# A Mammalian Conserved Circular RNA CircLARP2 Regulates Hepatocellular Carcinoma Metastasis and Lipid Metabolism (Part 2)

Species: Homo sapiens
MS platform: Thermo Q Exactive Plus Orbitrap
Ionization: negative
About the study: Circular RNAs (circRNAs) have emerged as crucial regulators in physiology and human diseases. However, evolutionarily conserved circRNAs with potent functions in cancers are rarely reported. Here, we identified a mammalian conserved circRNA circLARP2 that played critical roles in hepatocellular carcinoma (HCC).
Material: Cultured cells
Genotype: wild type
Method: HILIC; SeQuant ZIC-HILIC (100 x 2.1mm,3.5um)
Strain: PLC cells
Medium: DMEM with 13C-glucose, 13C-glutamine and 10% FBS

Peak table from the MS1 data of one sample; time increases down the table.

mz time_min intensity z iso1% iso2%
611.361 13.84 2.2e5 - - -
848.578 13.84 2.2e5 1 73 90
172.830 13.84 2.2e5 - - -
788.545 13.84 2.2e5 - - -
604.337 13.84 2.0e5 - - -
789.546 13.84 1.9e5 1 46 -
858.523 13.84 1.8e5 1 83 -
615.374 13.84 1.8e5 - - -
956.548 13.84 1.7e5 1 54 -
880.615 13.84 1.7e5 - - -
766.538 13.84 1.7e5 - - -
852.591 13.84 1.7e5 1 48 58
953.538 13.84 1.6e5 1 64 72
152.978 13.84 5.9e5 - - -
599.321 13.84 4.1e5 1 31 -
863.561 13.84 3.9e5 - - -
616.377 13.84 2.3e5 1 44 -
601.327 13.84 2.0e5 - - -
353.927 13.84 1.9e5 - - -
612.364 13.84 1.8e5 - - -
602.331 13.84 4.0e5 1 25 -
168.836 13.84 2.1e5 - - -
857.519 13.84 2.0e5 - - -
786.530 13.84 1.9e5 1 48 -
316.948 13.85 8.9e5 - - -
136.894 13.85 5.1e5 - - -
384.935 13.85 3.8e5 - - -
452.923 13.85 3.0e5 - - -
514.893 13.85 2.9e5 - - -
464.878 13.85 2.1e5 - - -
259.934 13.86 2.5e5 - - -
318.875 13.86 2.4e5 - - -
249.041 13.86 1.9e5 - - -
320.871 13.86 1.7e5 - - -
191.946 13.86 1.0e6 - - -
126.881 13.86 6.2e5 - - -
128.878 13.86 3.5e5 - - -
394.891 13.86 3.2e5 - - -
386.862 13.86 2.4e5 - - -
614.371 13.86 2.3e5 - - -
